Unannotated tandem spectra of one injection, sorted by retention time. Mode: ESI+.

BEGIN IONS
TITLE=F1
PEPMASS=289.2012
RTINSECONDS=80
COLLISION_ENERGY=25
84.9597 416
85.9854 199
89.9272 171
171.0141 630
174.0426 173
178.9983 194
185.0073 200
192.9109 507
202.0777 654
210.9210 553
222.9440 192
227.2007 345
237.9086 433
248.9006 737
255.9200 358
265.8888 222
265.9035 497
266.9112 999
END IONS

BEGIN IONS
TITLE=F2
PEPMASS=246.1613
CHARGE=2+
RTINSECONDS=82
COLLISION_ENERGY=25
71.0855 311
84.9529 68
84.9597 80
106.3053 70
134.6418 80
141.2719 73
173.5445 130
185.0121 354
202.0777 256
203.0227 999
204.0265 112
204.9336 196
204.9683 97
221.0335 251
222.9792 289
226.0387 87
276.5210 75
297.1374 204
301.3745 74
308.9967 76
314.3155 73
315.1480 774
316.1511 120
333.1585 196
422.5336 74
END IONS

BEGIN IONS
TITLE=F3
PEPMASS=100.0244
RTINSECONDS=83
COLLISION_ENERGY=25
55.0543 33
56.9648 999
58.9608 26
58.9978 233
60.0445 12
61.0073 10
68.0115 26
70.0126 352
74.9753 19
77.0083 149
79.0179 849
82.0138 88
83.0855 23
88.0232 243
89.0020 11
95.0189 31
100.0242 857
END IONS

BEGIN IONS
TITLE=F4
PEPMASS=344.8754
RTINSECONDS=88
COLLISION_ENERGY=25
107.8876 225
202.0777 797
212.8322 268
233.0507 294
250.9385 999
341.9928 320
END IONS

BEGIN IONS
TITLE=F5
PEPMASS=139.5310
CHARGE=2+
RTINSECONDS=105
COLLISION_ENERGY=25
56.9648 629
57.0336 75
84.9597 999
85.0285 68
86.0363 55
90.0151 55
92.0125 53
97.0648 74
98.9752 132
99.0202 109
102.9703 375
105.0205 65
110.0125 167
116.9661 112
116.9718 227
116.9857 161
119.0176 319
120.9808 135
121.1012 72
128.0229 559
128.9861 60
134.9965 75
137.0283 549
139.5310 93
146.9964 94
148.5361 183
173.5446 57
202.0777 98
END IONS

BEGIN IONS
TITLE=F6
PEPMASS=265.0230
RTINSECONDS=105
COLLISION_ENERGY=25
73.0286 17
90.0551 118
98.9753 12
132.0767 999
133.0739 16
133.0801 66
158.9966 15
177.0070 15
237.0281 24
255.0385 13
265.0230 13
END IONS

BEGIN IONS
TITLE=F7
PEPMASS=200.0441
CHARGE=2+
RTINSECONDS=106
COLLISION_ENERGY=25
73.0284 46
74.0965 39
86.0362 42
97.0284 38
98.9753 59
114.9714 97
119.0176 89
128.0228 66
137.0283 108
149.0283 48
155.0282 127
156.0360 60
158.9609 40
161.0284 56
162.0360 99
163.0255 37
164.0336 79
170.0335 105
177.0071 56
182.0336 73
191.0389 248
200.0442 999
202.0777 46
219.0179 55
237.0283 222
255.0389 109
278.0307 40
279.0387 41
END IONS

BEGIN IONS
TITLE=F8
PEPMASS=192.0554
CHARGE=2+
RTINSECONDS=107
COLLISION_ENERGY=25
73.0285 54
85.0284 110
86.0362 161
128.0192 135
128.0704 55
139.0418 60
143.0189 80
145.0417 62
147.0396 115
150.9331 59
153.0391 76
162.0449 90
165.0394 55
169.0348 119
172.5194 58
173.5442 74
174.0452 101
174.0546 70
174.1485 78
183.0501 278
183.5508 92
192.0554 999
202.0777 127
203.0402 59
221.0508 270
239.0612 164
262.0534 204
263.0607 181
END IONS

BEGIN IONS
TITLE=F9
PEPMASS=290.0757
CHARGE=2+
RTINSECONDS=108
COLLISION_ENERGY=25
140.0229 11
144.0256 12
146.0228 23
152.0228 12
153.0310 14
155.0282 67
155.5298 17
158.9964 18
161.0282 26
162.0360 17
164.0334 11
170.0336 60
182.0336 29
191.0389 192
191.5405 27
192.0465 17
200.0441 999
200.5459 187
201.0518 89
202.0777 14
209.0496 24
219.0179 21
237.0284 30
249.0458 38
255.0396 12
279.0392 23
290.0758 35
END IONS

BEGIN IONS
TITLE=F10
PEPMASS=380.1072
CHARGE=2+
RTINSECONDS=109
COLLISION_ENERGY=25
127.1614 13
139.8929 11
151.6797 11
154.0763 14
155.0284 19
156.5124 13
170.0335 21
173.5456 54
173.7033 15
191.0389 126
200.0442 999
200.5460 113
202.0777 42
209.0482 132
210.0478 24
220.5566 20
224.6053 15
254.3176 13
290.0763 434
290.5778 57
293.1423 99
294.1437 38
295.1584 16
434.3932 17
474.9148 16
524.3921 18
626.2347 19
634.5363 15
END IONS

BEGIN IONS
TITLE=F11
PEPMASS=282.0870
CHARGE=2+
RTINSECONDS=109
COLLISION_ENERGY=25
132.9581 59
147.0395 104
158.9964 92
162.0449 64
164.0919 53
174.0448 64
174.9688 171
176.9691 71
182.5494 62
183.0502 382
183.5509 126
191.5548 78
192.0554 999
192.5564 501
193.0544 201
193.0632 48
202.0777 67
219.0177 57
221.0512 54
234.9899 85
237.0059 47
237.0282 191
253.0007 262
254.0036 48
255.0013 90
255.0383 52
263.0613 119
265.0233 294
END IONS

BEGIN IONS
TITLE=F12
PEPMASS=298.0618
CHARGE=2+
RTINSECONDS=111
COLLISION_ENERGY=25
85.0284 167
109.0286 135
124.6240 105
127.0388 132
136.0617 222
169.0148 137
190.0196 256
191.0201 119
197.9615 103
199.0252 709
200.0255 295
202.0777 292
204.0872 98
208.0303 999
208.5316 289
209.0306 636
234.9898 359
253.0007 541
255.0020 151
277.0013 124
279.9879 389
283.0318 113
295.0114 581
300.0624 380
301.0600 279
312.9848 98
480.8166 105
546.2304 106
END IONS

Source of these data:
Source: Homo sapiens
Instrument: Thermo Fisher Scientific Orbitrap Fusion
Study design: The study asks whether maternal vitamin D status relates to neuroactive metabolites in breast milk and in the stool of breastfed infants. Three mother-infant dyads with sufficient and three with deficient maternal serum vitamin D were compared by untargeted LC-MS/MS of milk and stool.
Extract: methanol
Clinical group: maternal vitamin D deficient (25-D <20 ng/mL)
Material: infant stool
Sample: chromatography: Reversed phase; Phenomenex Luna C18 (100 mm x 1 mm, 3-micron, 100 angstrom Pore); sample source: Infant Stool MS Ionization
Study: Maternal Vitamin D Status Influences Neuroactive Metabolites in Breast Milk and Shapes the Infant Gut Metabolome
